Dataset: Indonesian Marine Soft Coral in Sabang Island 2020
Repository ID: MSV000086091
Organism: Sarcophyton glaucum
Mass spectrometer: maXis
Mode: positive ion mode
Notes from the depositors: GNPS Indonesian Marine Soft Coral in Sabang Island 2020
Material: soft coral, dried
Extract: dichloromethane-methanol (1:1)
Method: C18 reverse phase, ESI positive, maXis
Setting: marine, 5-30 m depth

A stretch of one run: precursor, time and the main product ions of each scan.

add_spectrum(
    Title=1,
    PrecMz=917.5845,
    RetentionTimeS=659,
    mz=[552.270, 565.245, 579.259, 580.264, 607.256, 639.282, 640.286, 885.559, 886.559, 917.585],
    height=[17, 15, 41, 23, 33, 70, 34, 46, 33, 100]
)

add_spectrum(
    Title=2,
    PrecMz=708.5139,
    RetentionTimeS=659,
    mz=[439.199, 495.262, 496.266, 551.327, 552.330, 607.391, 608.394, 609.395, 663.454, 664.456],
    height=[18, 83, 27, 97, 39, 100, 42, 9, 72, 35]
)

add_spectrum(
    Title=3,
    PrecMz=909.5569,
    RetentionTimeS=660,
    mz=[537.225, 538.229, 555.236, 581.216, 587.261, 613.243, 631.252, 632.260, 633.261, 909.558],
    height=[26, 11, 23, 15, 10, 17, 100, 43, 12, 82]
)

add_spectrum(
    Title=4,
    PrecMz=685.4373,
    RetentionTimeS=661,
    mz=[685.437],
    height=[100]
)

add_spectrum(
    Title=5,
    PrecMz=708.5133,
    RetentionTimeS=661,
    mz=[439.197, 495.263, 496.267, 551.327, 552.330, 607.391, 608.394, 609.398, 663.454, 664.458],
    height=[15, 88, 28, 100, 38, 99, 41, 9, 81, 42]
)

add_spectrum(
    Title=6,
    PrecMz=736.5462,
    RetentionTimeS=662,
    mz=[74.060, 607.384, 607.417, 663.445, 664.450, 669.539, 670.544, 733.557, 734.549, 736.547],
    height=[100, 8, 7, 5, 6, 16, 8, 5, 7, 8]
)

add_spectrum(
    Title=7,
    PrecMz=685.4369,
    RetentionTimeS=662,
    mz=[685.437],
    height=[100]
)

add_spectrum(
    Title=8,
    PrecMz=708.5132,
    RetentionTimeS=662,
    mz=[439.198, 495.262, 496.266, 551.327, 552.329, 607.390, 608.394, 609.400, 663.454, 664.458],
    height=[17, 92, 33, 100, 38, 100, 44, 8, 76, 38]
)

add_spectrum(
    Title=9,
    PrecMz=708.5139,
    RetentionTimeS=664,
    mz=[439.197, 495.263, 496.266, 551.327, 552.331, 553.331, 607.391, 608.394, 663.454, 664.459],
    height=[15, 87, 29, 100, 40, 8, 85, 40, 62, 30]
)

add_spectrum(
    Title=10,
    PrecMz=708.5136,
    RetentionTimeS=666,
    mz=[439.199, 495.264, 496.265, 551.328, 552.330, 607.392, 608.396, 639.498, 663.455, 664.457],
    height=[12, 69, 21, 100, 34, 87, 34, 9, 61, 31]
)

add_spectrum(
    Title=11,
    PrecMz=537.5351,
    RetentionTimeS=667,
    mz=[281.282, 282.266, 283.270, 299.293, 300.296, 537.537],
    height=[20, 100, 23, 22, 5, 4]
)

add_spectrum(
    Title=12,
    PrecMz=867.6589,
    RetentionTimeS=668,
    mz=[585.433, 591.266, 796.519, 797.483, 797.550, 811.467, 863.585, 864.626, 865.625, 867.658],
    height=[1, 2, 2, 1, 1, 3, 1, 2, 4, 100]
)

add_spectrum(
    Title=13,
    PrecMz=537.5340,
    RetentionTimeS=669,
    mz=[281.281, 282.266, 283.269, 284.274, 299.294, 300.298, 310.300, 537.535],
    height=[18, 100, 22, 3, 18, 4, 2, 3]
)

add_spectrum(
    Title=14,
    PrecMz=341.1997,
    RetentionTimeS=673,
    mz=[339.134, 339.187, 341.199],
    height=[5, 10, 100]
)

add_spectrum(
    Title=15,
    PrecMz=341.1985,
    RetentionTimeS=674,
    mz=[121.073, 137.033, 152.120, 195.043, 195.077, 204.037, 209.064, 339.100, 339.176, 341.198],
    height=[5, 5, 6, 6, 6, 5, 6, 7, 35, 100]
)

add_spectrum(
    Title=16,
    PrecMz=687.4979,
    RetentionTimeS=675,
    mz=[279.108, 280.111, 685.437, 687.498],
    height=[100, 14, 73, 80]
)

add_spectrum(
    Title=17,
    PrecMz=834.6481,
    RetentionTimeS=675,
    mz=[437.191, 552.273, 563.469, 766.585, 830.614, 831.593, 832.593, 832.639, 832.718, 834.648],
    height=[1, 1, 2, 1, 1, 6, 2, 3, 1, 100]
)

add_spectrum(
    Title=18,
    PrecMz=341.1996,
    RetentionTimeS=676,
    mz=[161.071, 183.044, 192.050, 209.058, 223.113, 251.114, 279.107, 280.254, 339.182, 341.201],
    height=[5, 6, 5, 7, 5, 5, 5, 6, 11, 100]
)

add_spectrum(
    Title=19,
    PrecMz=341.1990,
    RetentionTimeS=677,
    mz=[93.035, 121.069, 123.013, 161.071, 183.042, 197.059, 209.061, 339.138, 339.187, 341.199],
    height=[6, 6, 7, 6, 9, 6, 13, 12, 15, 100]
)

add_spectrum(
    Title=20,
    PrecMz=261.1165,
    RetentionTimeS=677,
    mz=[109.072, 121.074, 133.948, 143.058, 206.101, 261.117],
    height=[7, 6, 9, 5, 5, 100]
)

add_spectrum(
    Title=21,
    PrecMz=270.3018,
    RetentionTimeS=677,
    mz=[97.071, 100.085, 102.098, 186.201, 189.092, 226.235, 227.236, 230.122, 254.233, 270.300],
    height=[2, 3, 3, 29, 2, 5, 4, 3, 5, 100]
)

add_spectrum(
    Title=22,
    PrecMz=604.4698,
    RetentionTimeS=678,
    mz=[196.074, 197.078, 601.476, 602.413, 604.470],
    height=[100, 13, 4, 2, 69]
)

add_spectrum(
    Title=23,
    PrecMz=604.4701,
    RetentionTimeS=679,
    mz=[123.013, 196.075, 197.078, 210.089, 327.215, 349.155, 601.438, 601.492, 602.466, 604.468],
    height=[3, 100, 15, 3, 2, 3, 5, 5, 3, 69]
)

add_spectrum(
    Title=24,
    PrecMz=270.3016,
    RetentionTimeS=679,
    mz=[83.052, 102.094, 105.039, 184.186, 186.200, 187.203, 204.038, 226.238, 227.230, 270.302],
    height=[4, 3, 2, 2, 22, 3, 3, 16, 2, 100]
)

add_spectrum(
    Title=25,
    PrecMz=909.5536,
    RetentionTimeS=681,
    mz=[537.220, 555.235, 581.212, 582.222, 587.262, 599.231, 631.252, 632.255, 633.259, 909.556],
    height=[5, 7, 12, 9, 5, 5, 100, 41, 10, 79]
)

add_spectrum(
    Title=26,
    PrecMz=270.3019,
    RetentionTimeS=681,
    mz=[83.050, 102.098, 128.115, 184.186, 186.200, 187.206, 226.236, 227.239, 268.247, 270.302],
    height=[2, 3, 2, 5, 31, 5, 14, 3, 2, 100]
)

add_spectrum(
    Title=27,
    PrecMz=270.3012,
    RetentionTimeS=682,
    mz=[83.051, 102.097, 111.084, 142.135, 186.200, 187.202, 226.236, 227.235, 254.231, 270.301],
    height=[2, 3, 2, 2, 27, 2, 11, 2, 3, 100]
)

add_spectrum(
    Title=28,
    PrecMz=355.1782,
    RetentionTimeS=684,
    mz=[90.941, 123.013, 124.998, 181.062, 193.066, 221.098, 272.005, 295.129, 353.165, 355.179],
    height=[5, 10, 5, 6, 5, 6, 5, 8, 12, 100]
)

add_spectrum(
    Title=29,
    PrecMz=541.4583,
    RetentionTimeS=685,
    mz=[181.061, 223.081, 256.250, 282.264, 295.142, 300.312, 538.292, 538.585, 539.298, 541.458],
    height=[5, 3, 4, 6, 4, 4, 3, 4, 3, 100]
)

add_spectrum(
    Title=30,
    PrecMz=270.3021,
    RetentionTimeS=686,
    mz=[102.096, 119.058, 184.182, 186.202, 187.209, 190.072, 226.235, 230.125, 268.255, 270.301],
    height=[3, 3, 2, 32, 2, 2, 10, 2, 2, 100]
)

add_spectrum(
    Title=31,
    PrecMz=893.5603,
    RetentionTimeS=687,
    mz=[539.241, 540.243, 541.245, 542.244, 583.227, 614.242, 615.258, 616.264, 617.269, 893.563],
    height=[100, 41, 6, 2, 4, 4, 24, 8, 3, 35]
)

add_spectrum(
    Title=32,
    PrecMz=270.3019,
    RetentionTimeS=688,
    mz=[85.066, 102.095, 136.021, 184.187, 186.201, 187.203, 226.233, 227.241, 270.302],
    height=[3, 6, 3, 3, 41, 5, 17, 4, 100]
)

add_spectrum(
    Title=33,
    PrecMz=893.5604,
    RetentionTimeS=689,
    mz=[539.240, 540.243, 541.250, 583.231, 614.253, 615.256, 616.262, 835.515, 893.559],
    height=[100, 35, 10, 4, 4, 23, 8, 2, 26]
)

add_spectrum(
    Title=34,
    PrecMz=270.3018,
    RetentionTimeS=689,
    mz=[83.051, 100.047, 102.097, 102.980, 103.100, 184.186, 186.200, 187.204, 226.236, 270.301],
    height=[3, 2, 2, 2, 2, 4, 24, 4, 8, 100]
)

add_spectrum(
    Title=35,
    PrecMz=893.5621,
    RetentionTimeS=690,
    mz=[539.240, 540.243, 541.245, 583.234, 614.250, 615.259, 616.262, 893.561],
    height=[100, 34, 6, 4, 3, 21, 7, 29]
)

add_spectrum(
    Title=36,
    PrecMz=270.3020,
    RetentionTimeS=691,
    mz=[69.032, 102.097, 109.073, 123.063, 184.185, 186.200, 187.205, 226.237, 227.241, 270.301],
    height=[3, 4, 2, 2, 3, 37, 6, 14, 6, 100]
)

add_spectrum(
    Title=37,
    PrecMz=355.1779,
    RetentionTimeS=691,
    mz=[171.096, 181.061, 217.023, 293.155, 295.136, 353.153, 353.283, 355.179],
    height=[5, 8, 9, 4, 5, 14, 5, 100]
)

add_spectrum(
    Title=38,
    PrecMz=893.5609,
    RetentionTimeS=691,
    mz=[539.241, 540.244, 541.247, 615.258, 616.260, 893.561],
    height=[100, 37, 6, 20, 9, 29]
)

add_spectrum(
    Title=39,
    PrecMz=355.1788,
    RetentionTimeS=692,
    mz=[119.058, 123.014, 181.067, 209.058, 221.094, 223.074, 294.061, 295.141, 353.137, 355.179],
    height=[5, 8, 7, 12, 8, 5, 6, 7, 6, 100]
)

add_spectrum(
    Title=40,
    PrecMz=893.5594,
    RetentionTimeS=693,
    mz=[539.238, 540.243, 541.244, 583.229, 614.252, 615.256, 616.260, 893.557],
    height=[100, 43, 7, 4, 3, 20, 10, 32]
)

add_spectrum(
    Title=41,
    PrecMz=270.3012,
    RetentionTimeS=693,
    mz=[71.048, 81.033, 85.068, 100.083, 102.096, 175.094, 186.201, 226.236, 268.249, 270.302],
    height=[3, 2, 4, 2, 3, 2, 34, 11, 4, 100]
)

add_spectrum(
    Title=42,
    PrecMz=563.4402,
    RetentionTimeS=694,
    mz=[163.087, 267.256, 304.245, 307.192, 560.516, 561.340, 561.394, 561.485, 561.515, 563.441],
    height=[4, 2, 3, 7, 17, 3, 4, 5, 7, 100]
)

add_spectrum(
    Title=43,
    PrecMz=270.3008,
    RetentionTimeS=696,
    mz=[102.095, 105.038, 184.186, 186.201, 187.201, 204.040, 226.236, 227.238, 268.248, 270.301],
    height=[2, 2, 6, 25, 3, 2, 12, 2, 2, 100]
)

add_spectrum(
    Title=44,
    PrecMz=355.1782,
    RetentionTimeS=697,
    mz=[74.061, 123.014, 163.047, 181.062, 209.054, 217.073, 295.109, 300.310, 353.155, 355.178],
    height=[6, 12, 6, 16, 7, 8, 11, 7, 8, 100]
)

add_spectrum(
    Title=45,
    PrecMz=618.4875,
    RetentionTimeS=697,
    mz=[209.059, 210.092, 211.096, 359.221, 361.223, 540.009, 615.480, 615.578, 616.581, 618.485],
    height=[8, 100, 8, 8, 6, 15, 11, 34, 12, 74]
)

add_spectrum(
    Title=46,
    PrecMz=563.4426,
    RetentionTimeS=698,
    mz=[145.075, 159.093, 226.933, 307.188, 560.437, 560.520, 561.347, 561.399, 561.521, 563.442],
    height=[3, 3, 2, 5, 2, 16, 4, 7, 6, 100]
)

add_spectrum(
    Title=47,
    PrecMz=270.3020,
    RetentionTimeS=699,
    mz=[102.096, 186.202, 187.206, 204.046, 226.237, 227.246, 228.219, 254.230, 268.246, 270.302],
    height=[4, 28, 6, 2, 16, 3, 3, 2, 3, 100]
)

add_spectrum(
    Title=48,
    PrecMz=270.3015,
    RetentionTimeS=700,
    mz=[100.079, 102.096, 184.182, 186.200, 187.205, 204.048, 226.237, 227.241, 268.243, 270.301],
    height=[2, 5, 3, 25, 2, 3, 10, 3, 3, 100]
)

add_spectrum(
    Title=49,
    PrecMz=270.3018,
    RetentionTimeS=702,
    mz=[69.035, 123.050, 172.069, 184.186, 186.200, 187.206, 226.236, 230.121, 268.247, 270.302],
    height=[2, 2, 2, 3, 37, 5, 16, 3, 4, 100]
)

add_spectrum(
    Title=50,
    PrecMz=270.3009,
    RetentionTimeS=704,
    mz=[83.051, 100.044, 102.100, 184.187, 186.202, 187.205, 226.235, 227.237, 230.121, 270.301],
    height=[4, 3, 4, 4, 32, 3, 12, 5, 3, 100]
)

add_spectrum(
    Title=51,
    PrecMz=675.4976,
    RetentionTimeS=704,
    mz=[183.039, 293.123, 294.129, 295.136, 311.135, 673.392, 673.472, 673.522, 673.570, 675.499],
    height=[3, 100, 18, 3, 2, 4, 3, 4, 4, 64]
)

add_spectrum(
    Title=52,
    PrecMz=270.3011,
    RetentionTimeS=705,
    mz=[69.033, 102.096, 181.065, 186.201, 187.204, 226.235, 227.243, 254.233, 268.250, 270.302],
    height=[3, 6, 3, 35, 8, 16, 5, 3, 4, 100]
)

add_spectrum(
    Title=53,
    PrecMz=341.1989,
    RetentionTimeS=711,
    mz=[181.063, 193.063, 197.094, 204.043, 209.059, 237.099, 271.103, 339.131, 339.181, 341.199],
    height=[5, 5, 5, 5, 6, 5, 5, 8, 21, 100]
)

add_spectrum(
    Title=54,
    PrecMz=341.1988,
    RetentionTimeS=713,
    mz=[95.053, 157.077, 181.063, 183.041, 203.043, 204.041, 209.059, 339.131, 339.187, 341.200],
    height=[5, 4, 5, 5, 5, 7, 14, 6, 11, 100]
)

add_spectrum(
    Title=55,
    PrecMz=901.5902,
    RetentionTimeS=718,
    mz=[563.268, 591.261, 592.264, 593.262, 622.278, 623.287, 624.292, 869.564, 870.565, 901.588],
    height=[15, 100, 35, 10, 16, 49, 17, 14, 11, 57]
)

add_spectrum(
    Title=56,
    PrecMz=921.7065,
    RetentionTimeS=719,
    mz=[537.223, 538.228, 613.244, 639.287, 640.278, 645.269, 646.274, 918.589, 919.585, 921.704],
    height=[17, 7, 13, 7, 12, 33, 8, 22, 10, 100]
)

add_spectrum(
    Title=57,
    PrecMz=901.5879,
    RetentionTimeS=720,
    mz=[563.264, 591.260, 592.262, 593.265, 622.279, 623.285, 624.288, 869.561, 870.562, 901.585],
    height=[16, 100, 37, 10, 10, 54, 23, 17, 10, 43]
)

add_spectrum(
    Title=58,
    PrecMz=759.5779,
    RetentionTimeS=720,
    mz=[101.039, 121.074, 423.201, 535.322, 647.448, 648.455, 756.561, 756.614, 757.586, 759.577],
    height=[3, 1, 1, 3, 15, 4, 1, 1, 4, 100]
)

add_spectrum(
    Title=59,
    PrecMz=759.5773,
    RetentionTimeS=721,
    mz=[123.013, 349.184, 405.186, 535.323, 536.319, 647.452, 648.454, 756.593, 757.577, 759.578],
    height=[1, 2, 1, 3, 2, 11, 5, 1, 5, 100]
)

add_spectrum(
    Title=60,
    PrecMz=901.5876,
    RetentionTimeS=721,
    mz=[531.238, 563.268, 591.258, 592.264, 593.265, 622.278, 623.286, 624.291, 869.558, 901.591],
    height=[8, 16, 100, 42, 8, 17, 48, 19, 16, 42]
)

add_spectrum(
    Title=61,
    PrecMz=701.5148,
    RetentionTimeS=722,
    mz=[209.059, 293.123, 294.127, 317.155, 321.159, 699.540, 699.622, 701.512],
    height=[2, 91, 15, 2, 3, 2, 2, 100]
)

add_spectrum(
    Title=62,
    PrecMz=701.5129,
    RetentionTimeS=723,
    mz=[226.936, 293.124, 294.128, 295.135, 699.533, 701.513],
    height=[2, 97, 15, 3, 3, 100]
)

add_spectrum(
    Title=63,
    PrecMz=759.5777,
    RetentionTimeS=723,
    mz=[101.040, 349.188, 535.324, 647.448, 648.454, 698.645, 756.619, 757.379, 757.582, 759.577],
    height=[3, 4, 3, 13, 5, 2, 3, 2, 9, 100]
)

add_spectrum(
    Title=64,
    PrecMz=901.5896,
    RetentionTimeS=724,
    mz=[531.237, 563.261, 591.261, 592.261, 593.265, 622.275, 623.285, 624.288, 869.562, 901.586],
    height=[15, 14, 100, 36, 11, 14, 48, 28, 12, 51]
)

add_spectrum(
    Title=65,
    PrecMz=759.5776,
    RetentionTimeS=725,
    mz=[226.932, 349.188, 350.197, 535.323, 647.451, 648.460, 756.559, 757.426, 757.579, 759.579],
    height=[2, 6, 3, 2, 11, 2, 2, 2, 12, 100]
)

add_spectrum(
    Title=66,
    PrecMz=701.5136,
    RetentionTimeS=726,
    mz=[293.124, 294.127, 699.534, 701.513],
    height=[100, 16, 2, 84]
)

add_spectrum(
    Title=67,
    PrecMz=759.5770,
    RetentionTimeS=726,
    mz=[97.070, 147.988, 184.051, 349.193, 535.322, 647.451, 648.454, 756.594, 757.580, 759.576],
    height=[2, 2, 3, 6, 4, 11, 5, 3, 11, 100]
)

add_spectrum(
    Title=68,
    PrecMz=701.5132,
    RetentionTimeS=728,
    mz=[293.124, 294.127, 317.163, 359.282, 699.446, 699.534, 701.513],
    height=[100, 16, 3, 2, 2, 6, 89]
)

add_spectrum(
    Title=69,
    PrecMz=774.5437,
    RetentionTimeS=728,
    mz=[120.938, 163.985, 184.052, 307.287, 463.217, 633.520, 731.500, 732.503, 772.573, 774.544],
    height=[27, 60, 31, 16, 19, 46, 100, 56, 59, 100]
)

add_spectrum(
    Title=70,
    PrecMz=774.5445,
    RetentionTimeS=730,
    mz=[120.937, 163.985, 184.053, 307.288, 463.218, 633.522, 731.501, 732.503, 772.577, 774.544],
    height=[22, 68, 79, 22, 22, 40, 88, 52, 45, 100]
)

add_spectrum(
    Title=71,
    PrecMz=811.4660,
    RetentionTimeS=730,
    mz=[184.052, 555.222, 556.230, 583.251, 584.257, 587.465, 808.666, 809.457, 809.625, 811.465],
    height=[7, 8, 2, 12, 4, 2, 2, 5, 2, 100]
)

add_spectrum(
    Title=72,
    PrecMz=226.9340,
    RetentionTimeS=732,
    mz=[69.032, 83.051, 90.944, 97.069, 100.079, 116.943, 128.117, 148.062, 184.185, 185.188],
    height=[5, 5, 38, 17, 7, 6, 7, 13, 100, 15]
)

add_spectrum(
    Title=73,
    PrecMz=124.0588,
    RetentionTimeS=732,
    mz=[65.996, 83.026, 84.025, 106.034, 107.032, 109.048, 120.052, 121.058, 122.067, 124.059],
    height=[3, 32, 3, 3, 11, 3, 5, 3, 13, 100]
)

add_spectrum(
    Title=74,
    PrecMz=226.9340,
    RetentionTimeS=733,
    mz=[69.031, 90.943, 97.069, 114.099, 124.057, 128.116, 148.062, 184.185, 185.189, 189.097],
    height=[10, 26, 10, 8, 8, 8, 28, 100, 20, 10]
)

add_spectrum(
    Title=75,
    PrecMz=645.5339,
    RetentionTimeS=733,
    mz=[262.239, 264.254, 280.250, 500.479, 502.495, 503.498, 518.490, 519.493, 520.506, 521.510],
    height=[30, 82, 39, 41, 97, 39, 42, 18, 100, 43]
)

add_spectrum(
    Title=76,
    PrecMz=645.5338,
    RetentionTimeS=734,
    mz=[262.238, 264.254, 280.250, 500.479, 502.495, 503.498, 518.490, 519.493, 520.505, 521.510],
    height=[30, 77, 47, 50, 99, 36, 52, 20, 100, 42]
)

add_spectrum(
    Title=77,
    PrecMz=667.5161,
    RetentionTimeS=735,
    mz=[129.975, 147.988, 540.471, 542.488, 543.490, 558.484, 560.500, 561.503, 665.500, 667.514],
    height=[18, 100, 41, 68, 27, 47, 85, 34, 38, 94]
)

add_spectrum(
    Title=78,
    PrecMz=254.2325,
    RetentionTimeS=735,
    mz=[69.032, 83.052, 95.050, 97.068, 114.098, 115.935, 196.068, 212.219, 213.222, 254.231],
    height=[6, 5, 4, 4, 4, 11, 3, 100, 9, 24]
)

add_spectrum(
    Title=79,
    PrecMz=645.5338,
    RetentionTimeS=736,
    mz=[262.238, 264.254, 280.250, 500.480, 501.484, 502.495, 503.498, 518.490, 520.506, 521.510],
    height=[35, 80, 42, 53, 18, 100, 46, 51, 88, 33]
)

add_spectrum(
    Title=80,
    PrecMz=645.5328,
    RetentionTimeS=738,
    mz=[262.238, 264.255, 280.250, 500.479, 501.482, 502.493, 503.499, 518.490, 520.507, 521.509],
    height=[47, 86, 48, 74, 31, 100, 42, 62, 95, 41]
)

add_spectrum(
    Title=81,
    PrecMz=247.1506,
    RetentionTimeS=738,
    mz=[83.026, 97.960, 107.029, 124.059, 125.060, 135.947, 145.942, 148.062, 165.090, 184.926],
    height=[4, 4, 5, 100, 4, 3, 3, 34, 10, 3]
)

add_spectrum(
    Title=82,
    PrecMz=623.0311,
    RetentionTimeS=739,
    mz=[351.952, 393.964, 415.965, 455.982, 475.991, 477.985, 540.005, 541.005, 558.014, 623.031],
    height=[8, 20, 11, 12, 17, 34, 81, 10, 25, 100]
)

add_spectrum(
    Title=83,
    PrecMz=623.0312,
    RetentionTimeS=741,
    mz=[393.964, 413.971, 415.965, 455.983, 475.989, 477.987, 540.004, 541.006, 558.014, 623.031],
    height=[19, 12, 10, 16, 16, 30, 87, 10, 27, 100]
)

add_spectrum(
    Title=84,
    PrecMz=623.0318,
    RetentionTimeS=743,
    mz=[393.964, 413.972, 415.965, 455.983, 475.989, 477.986, 540.003, 541.004, 558.015, 623.031],
    height=[20, 10, 10, 14, 17, 29, 76, 8, 27, 100]
)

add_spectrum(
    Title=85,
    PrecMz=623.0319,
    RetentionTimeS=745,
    mz=[393.962, 413.970, 415.967, 455.984, 475.989, 477.986, 540.004, 541.008, 558.014, 623.032],
    height=[15, 10, 11, 15, 16, 33, 81, 10, 27, 100]
)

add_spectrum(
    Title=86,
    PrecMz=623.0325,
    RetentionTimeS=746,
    mz=[331.943, 393.963, 413.969, 415.967, 455.983, 475.988, 477.985, 540.005, 558.015, 623.031],
    height=[8, 15, 12, 9, 12, 17, 30, 82, 24, 100]
)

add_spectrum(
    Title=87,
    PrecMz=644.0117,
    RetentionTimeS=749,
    mz=[323.188, 325.205, 326.204, 327.215, 339.184, 340.189, 341.198, 342.203, 520.517, 644.011],
    height=[18, 48, 26, 32, 45, 17, 61, 17, 14, 100]
)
